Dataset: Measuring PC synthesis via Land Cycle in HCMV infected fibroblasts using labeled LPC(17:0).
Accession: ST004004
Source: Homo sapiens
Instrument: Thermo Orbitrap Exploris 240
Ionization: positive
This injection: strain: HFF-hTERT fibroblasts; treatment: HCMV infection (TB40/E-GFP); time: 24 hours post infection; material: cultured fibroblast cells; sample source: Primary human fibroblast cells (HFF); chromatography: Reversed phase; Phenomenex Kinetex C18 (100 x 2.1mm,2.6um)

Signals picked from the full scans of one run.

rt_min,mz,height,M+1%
0.03,419.316,5.9e4,41
1.42,658.511,6.9e4,-
1.42,718.467,6.6e4,-
1.42,542.594,6.1e4,-
1.42,660.508,5.8e4,-
1.43,374.735,1.2e5,-
1.43,428.700,1.0e5,-
1.43,216.923,6.6e4,-
1.43,399.757,5.8e4,-
1.43,1066.218,5.7e4,-
1.44,606.569,2.3e5,-
1.44,432.694,2.0e5,-
1.44,760.625,1.6e5,-
1.44,256.821,1.5e5,-
1.44,724.484,1.5e5,-
1.44,635.586,9.0e4,-
1.44,552.605,8.5e4,-
1.44,575.630,8.2e4,-
1.44,258.818,8.1e4,-
1.44,836.408,7.8e4,-
1.44,544.617,6.6e4,-
1.46,779.484,3.2e5,-
1.46,430.697,2.2e5,-
1.46,664.529,1.8e5,33
1.46,550.608,1.5e5,-
1.46,799.551,7.4e4,-
1.46,804.505,7.0e4,-
1.46,720.490,6.9e4,-
1.46,689.550,6.3e4,-
1.46,661.520,5.9e4,-
1.47,780.446,6.0e5,22
1.47,784.440,5.1e5,-
1.47,777.487,4.5e5,-
1.47,770.535,2.7e5,-
1.47,898.360,2.3e5,-
1.47,765.579,2.3e5,-
1.47,840.401,2.2e5,22
1.47,762.622,2.0e5,-
1.47,781.481,1.9e5,-
1.47,608.567,1.9e5,-
